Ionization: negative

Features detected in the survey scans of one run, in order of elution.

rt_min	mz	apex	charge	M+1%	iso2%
18.47	174.960	5.1e0	-	-	-
18.47	460.711	4.1e0	-	-	-
18.47	171.879	4.1e0	-	-	-
18.47	704.631	3.0e0	-	-	-
18.48	496.712	8.1e0	-	-	-
18.48	418.775	4.1e0	-	-	-
18.48	538.709	4.1e0	-	-	-
18.48	458.721	2.4e0	-	-	-
18.49	180.978	4.1e0	-	-	-
18.49	136.863	3.0e0	-	-	-
18.49	393.782	3.0e0	-	-	-
18.49	174.878	1.9e1	-	-	-
18.49	398.764	4.1e0	-	-	-
18.49	671.624	3.0e0	-	-	-
18.50	206.972	1.6e1	-	-	-
18.50	525.699	8.1e0	-	-	-
18.50	554.717	5.1e0	-	-	-
18.50	485.688	5.1e0	-	-	-
18.50	144.941	4.1e0	-	-	-
18.51	178.982	1.0e1	-	-	-
18.51	488.710	7.1e0	-	-	-
18.51	346.782	5.1e0	-	-	-
18.52	116.929	1.9e1	-	-	-
18.52	115.923	5.1e0	-	-	-
18.52	128.931	4.1e0	-	-	-
18.53	243.866	2.0e0	-	-	-
18.54	307.854	2.0e1	-	-	-
18.54	352.849	1.7e1	-	-	-
18.54	150.918	6.9e0	-	-	-
18.54	313.799	2.0e0	-	-	-
18.55	161.887	8.1e0	-	-	-
18.55	346.782	5.1e0	-	-	-
18.55	215.821	5.1e0	-	-	-
18.56	459.760	6.1e0	-	-	-
18.56	142.899	5.1e0	-	-	-
18.56	148.897	5.1e0	-	-	-
18.57	263.865	2.5e1	-	-	-
18.57	218.864	2.4e1	-	-	-
18.57	103.921	1.6e1	-	-	-
18.57	162.983	1.2e1	-	-	-
18.57	164.901	8.5e0	-	-	-
18.57	206.916	5.1e0	-	-	-
18.57	151.917	4.1e0	-	-	-
18.57	144.890	3.0e0	-	-	-
18.58	162.897	1.2e1	-	-	-
18.58	101.936	8.1e0	-	-	-
18.60	217.864	2.3e1	-	-	-
18.60	117.935	8.1e0	-	-	-
18.60	152.893	1.6e1	-	-	-
18.60	521.726	4.1e0	-	-	-
18.60	135.899	2.0e0	-	-	-
18.60	666.628	2.0e0	-	-	-
18.61	178.980	1.1e1	-	-	-
18.61	162.939	5.1e0	-	-	-
18.63	206.973	1.9e1	-	-	-
18.63	586.721	3.0e0	-	-	-
18.63	640.654	2.0e0	-	-	-
18.64	145.932	1.5e1	-	-	-
18.64	570.705	5.8e0	-	-	-
18.64	342.793	3.0e0	-	-	-
18.65	187.935	3.0e0	-	-	-
18.65	183.017	1.3e1	-	-	-
18.65	150.913	7.1e0	-	-	-
18.66	218.873	1.5e1	-	-	-
18.66	171.872	4.1e0	-	-	-
18.67	263.870	2.1e1	-	-	-
18.67	162.897	1.5e1	-	-	-
18.67	159.895	1.2e1	-	-	-
18.67	144.946	3.0e0	-	-	-
18.68	424.790	1.0e1	-	-	-
18.70	453.790	1.0e1	-	-	-
18.70	535.689	5.1e0	-	-	-
18.70	144.946	3.0e0	-	-	-
18.71	132.869	8.1e0	-	-	-
18.71	177.863	3.0e0	-	-	-
18.71	147.891	3.0e0	-	-	-
18.72	352.857	1.9e1	-	-	-
18.72	100.931	6.1e0	-	-	-
18.72	303.871	5.1e0	-	-	-
18.72	388.820	4.1e0	-	-	-
18.74	580.621	2.0e0	-	-	-
18.75	134.863	6.1e0	-	-	-
18.76	134.868	5.1e0	-	-	-
18.76	230.874	4.1e0	-	-	-
18.76	146.893	6.1e0	-	-	-
18.77	103.922	1.4e1	-	-	-
18.77	150.913	6.7e0	-	-	-
18.78	138.009	2.0e0	-	-	-
18.79	206.917	7.1e0	-	-	-
18.79	615.711	4.1e0	-	-	-
18.79	297.815	2.0e0	-	-	-
18.80	490.732	5.1e0	-	-	-
18.81	183.013	1.6e1	-	-	-
18.81	117.935	6.6e0	-	-	-
18.81	654.631	3.0e0	-	-	-
18.82	525.705	9.1e0	-	-	-
18.83	174.880	1.6e1	-	-	-
18.83	172.864	5.1e0	-	-	-
18.83	348.876	3.0e0	-	-	-
18.84	178.979	1.5e1	-	-	-
18.84	129.887	7.1e0	-	-	-
18.84	101.946	6.1e0	-	-	-
18.84	334.778	5.1e0	-	-	-
18.84	138.009	2.0e0	-	-	-
18.85	173.871	2.5e1	-	-	-
18.85	333.748	3.0e0	-	-	-
18.85	147.942	3.0e0	-	-	-
18.85	114.949	3.0e0	-	-	-
18.85	171.868	2.0e0	-	-	-
18.85	448.750	2.0e0	-	-	-
18.86	234.917	4.3e0	-	-	-
18.86	345.795	2.0e0	-	-	-
18.87	183.016	1.4e1	-	-	-
18.87	145.933	1.2e1	-	-	-
18.87	118.993	7.0e0	-	-	-
18.87	309.873	3.0e0	-	-	-
18.87	129.939	3.0e0	-	-	-
18.87	115.919	6.1e0	-	-	-
18.87	376.800	3.0e0	-	-	-
18.88	336.855	9.1e0	-	-	-
18.89	262.860	1.8e1	-	-	-
18.89	116.926	1.7e1	-	-	-
18.89	104.928	4.1e0	-	-	-
18.90	233.913	3.0e0	-	-	-
18.91	294.832	4.1e0	-	-	-
18.91	253.839	2.0e0	-	-	-
18.92	187.865	2.0e0	-	-	-
18.92	142.904	2.0e0	-	-	-
18.93	206.971	1.6e1	-	-	-
18.93	134.873	7.1e0	-	-	-
18.93	164.892	6.1e0	-	-	-
18.93	100.946	6.1e0	-	-	-
18.94	134.990	1.1e1	-	-	-
18.94	305.860	6.1e0	-	-	-
18.96	262.862	1.7e1	-	-	-
18.96	229.020	6.1e0	-	-	-
18.97	268.829	3.0e0	-	-	-
18.98	101.939	8.1e0	-	-	-
18.98	100.929	4.4e0	-	-	-
18.98	424.792	4.1e0	-	-	-
18.98	116.929	2.0e1	-	-	-
18.98	380.796	3.0e0	-	-	-
18.99	183.014	1.7e1	-	-	-
18.99	264.867	3.0e0	-	-	-
18.99	129.933	2.0e0	-	-	-
19.00	159.891	1.0e1	-	-	-
19.00	654.626	2.0e0	-	-	-
19.01	190.931	2.6e1	-	-	-
19.01	146.939	2.5e1	-	-	-
19.01	136.863	4.1e0	-	-	-
19.02	145.931	1.3e1	-	-	-
19.02	182.951	3.0e0	-	-	-
19.03	341.829	2.0e0	-	-	-
19.04	194.907	7.1e0	-	-	-
19.05	134.986	1.5e1	-	-	-
19.07	162.984	1.3e1	-	-	-
19.07	336.849	9.5e0	-	-	-
19.07	537.708	4.1e0	-	-	-
19.08	156.900	1.0e1	-	-	-
19.09	174.876	8.6e0	-	-	-
19.09	118.994	8.1e0	-	-	-
19.09	115.921	7.6e0	-	-	-
19.09	180.901	4.1e0	-	-	-
19.11	135.903	2.0e0	-	-	-
19.12	233.874	3.0e0	-	-	-
19.12	130.931	2.0e0	-	-	-
19.13	158.899	6.1e0	-	-	-
19.13	132.865	5.1e0	-	-	-
19.13	100.955	4.5e0	-	-	-
19.13	136.865	3.0e0	-	-	-
19.15	175.866	3.0e0	-	-	-
19.16	180.907	4.1e0	-	-	-
19.17	129.929	4.1e0	-	-	-
19.17	401.801	3.0e0	-	-	-
19.20	171.872	3.0e0	-	-	-
19.20	116.929	2.1e1	-	-	-
19.20	162.985	1.9e1	-	-	-
19.21	103.922	1.4e1	-	-	-
19.21	101.943	6.1e0	-	-	-
19.21	105.939	4.1e0	-	-	-
19.21	194.911	4.1e0	-	-	-
19.21	123.901	2.0e0	-	-	-
19.23	217.860	1.3e1	-	-	-
19.23	235.929	7.0e0	-	-	-
19.24	469.781	8.1e0	-	-	-
19.24	295.834	3.0e0	-	-	-
19.24	132.862	2.0e0	-	-	-
19.25	162.983	1.3e1	-	-	-
19.25	158.895	7.1e0	-	-	-
19.25	543.744	4.1e0	-	-	-
19.26	134.990	1.4e1	-	-	-
19.26	303.871	4.1e0	-	-	-
19.26	100.958	3.0e0	-	-	-
19.26	230.875	2.0e0	-	-	-
19.27	164.888	5.1e0	-	-	-
19.28	178.974	1.1e1	-	-	-
19.28	335.789	6.2e0	-	-	-
19.30	105.936	5.1e0	-	-	-
19.30	128.929	3.0e0	-	-	-
19.32	105.936	5.1e0	-	-	-
19.32	134.864	5.1e0	-	-	-
19.32	615.730	4.1e0	-	-	-
19.32	442.730	2.0e0	-	-	-
19.34	173.874	1.5e1	-	-	-
19.34	262.861	1.1e1	-	-	-
19.35	176.846	2.0e0	-	-	-
19.35	207.920	2.0e0	-	-	-
19.36	145.933	1.4e1	-	-	-
19.37	174.879	9.8e0	-	-	-
19.38	152.906	4.1e0	-	-	-
19.39	161.898	7.1e0	-	-	-
19.39	138.010	4.1e0	-	-	-
19.40	247.808	4.1e0	-	-	-
19.41	162.891	1.3e1	-	-	-
19.41	146.900	1.1e1	-	-	-
19.41	117.943	3.0e0	-	-	-
19.42	178.979	1.1e1	-	-	-
19.42	210.950	6.1e0	-	-	-
19.42	156.895	4.1e0	-	-	-
19.42	180.848	2.0e0	-	-	-
19.43	262.856	1.6e1	-	-	-
19.43	159.896	1.0e1	-	-	-
19.44	615.727	3.0e0	-	-	-
19.46	218.867	1.1e1	-	-	-
